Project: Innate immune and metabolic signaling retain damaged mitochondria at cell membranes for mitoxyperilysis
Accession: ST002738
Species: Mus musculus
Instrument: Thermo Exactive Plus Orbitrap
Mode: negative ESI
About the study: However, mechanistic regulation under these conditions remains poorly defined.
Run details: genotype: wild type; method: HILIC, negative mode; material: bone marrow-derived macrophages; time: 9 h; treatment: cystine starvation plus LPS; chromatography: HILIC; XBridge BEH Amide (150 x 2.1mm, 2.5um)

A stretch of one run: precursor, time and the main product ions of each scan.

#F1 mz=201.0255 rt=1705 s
strong (>30%): 59.0133
medium (5-30%): 157.0357 201.0256

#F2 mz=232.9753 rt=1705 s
strong (>30%): 59.0133
medium (5-30%): 188.9856

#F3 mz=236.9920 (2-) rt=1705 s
strong (>30%): 59.0133 194.9818
medium (5-30%): 133.9682 176.9712 177.9580

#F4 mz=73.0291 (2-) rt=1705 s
strong (>30%): 73.0291
weak (<5%): 81.6062 83.8140

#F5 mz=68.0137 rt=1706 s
strong (>30%): 50.0029 68.0137
weak (<5%): 65.9980

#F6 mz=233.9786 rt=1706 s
strong (>30%): 59.0133 60.0166
medium (5-30%): 189.9880

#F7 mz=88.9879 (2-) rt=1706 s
strong (>30%): 59.0132 60.9925
medium (5-30%): 71.0133 88.9877
weak (<5%): 54.9316 55.0439 56.6603 57.9689 58.8885 61.6173 70.8811 74.5278 74.9400 86.4509 107.7015

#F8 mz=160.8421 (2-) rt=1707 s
strong (>30%): 160.8422
weak (<5%): 160.8928 160.9142

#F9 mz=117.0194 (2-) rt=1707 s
strong (>30%): 73.0291
medium (5-30%): 99.0088 117.0194
weak (<5%): 59.0133

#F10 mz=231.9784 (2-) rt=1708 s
strong (>30%): 59.0133
medium (5-30%): 187.9889

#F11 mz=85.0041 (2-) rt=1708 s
strong (>30%): 85.0041
medium (5-30%): 57.9929
weak (<5%): 53.6684 55.9034 62.1747 63.1753 68.0011 74.1620 78.7922 82.3301 83.2554 89.9244 97.5850

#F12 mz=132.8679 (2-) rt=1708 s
strong (>30%): 115.0037 132.8679
medium (5-30%): 71.0135
weak (<5%): 72.9926 75.0084 89.0242

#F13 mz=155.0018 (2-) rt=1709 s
strong (>30%): 59.0133 67.3904 69.4589 72.8736 75.7165 75.8467 83.9230 87.8005 110.7227 111.0454 111.0813 118.5958 121.8169 137.9173 139.8926

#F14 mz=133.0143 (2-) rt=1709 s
strong (>30%): 71.0134 115.0037 133.0142
medium (5-30%): 59.0132 72.9928 89.0242
weak (<5%): 76.9696

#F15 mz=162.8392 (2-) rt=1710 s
strong (>30%): 162.8392
weak (<5%): 119.0502

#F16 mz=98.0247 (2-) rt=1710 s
strong (>30%): 98.0247
weak (<5%): 52.1868 54.1912 59.9426 61.9695 73.4887 74.3507 74.3530 74.7913 75.0030 75.2745 78.8438 89.7871 91.6336 103.4225 119.5864

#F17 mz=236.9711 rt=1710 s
strong (>30%): 59.0133 194.9818
medium (5-30%): 133.9682 176.9712 177.9581

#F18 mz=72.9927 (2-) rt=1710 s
strong (>30%): 72.9927
weak (<5%): 53.0662 56.8918 61.4118 64.0309 68.2607 83.1679 83.1751 83.2147 84.4621

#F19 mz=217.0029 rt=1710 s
strong (>30%): 59.0133 174.9925
medium (5-30%): 156.9993 217.0032

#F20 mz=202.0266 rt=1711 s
strong (>30%): 59.0133
medium (5-30%): 60.0166 158.0362 202.0270

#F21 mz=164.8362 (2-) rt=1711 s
strong (>30%): 164.8362
weak (<5%): 88.4342 93.0345 101.2761 118.8992 121.0294

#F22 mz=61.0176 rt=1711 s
strong (>30%): 61.0176
medium (5-30%): 60.9881
weak (<5%): 60.9925

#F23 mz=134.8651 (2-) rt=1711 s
strong (>30%): 134.8654
weak (<5%): 75.0083 91.0552 107.0503 109.3636

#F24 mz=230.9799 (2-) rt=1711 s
strong (>30%): 59.0133
medium (5-30%): 186.9904

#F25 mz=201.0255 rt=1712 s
strong (>30%): 59.0133
medium (5-30%): 157.0357 201.0257

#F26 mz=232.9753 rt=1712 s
strong (>30%): 59.0133
medium (5-30%): 188.9857

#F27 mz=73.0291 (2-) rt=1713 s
strong (>30%): 73.0291
weak (<5%): 50.4685 53.5573 54.6654 55.3098 61.5454 62.8835 63.2899 69.6480 71.0860 78.3996

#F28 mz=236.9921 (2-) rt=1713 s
strong (>30%): 59.0133 194.9818
medium (5-30%): 133.9682 176.9712 177.9580

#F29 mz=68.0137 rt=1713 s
strong (>30%): 50.0029 68.0137
weak (<5%): 65.9981

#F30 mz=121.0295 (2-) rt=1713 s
strong (>30%): 121.0296
weak (<5%): 56.1157 56.1634 57.9687 59.8976 66.6331 69.4439 76.9983 77.1428 78.0717 78.6364 93.0344 100.2933 100.9868 102.4734 112.0839 123.0832 128.7999 130.9254
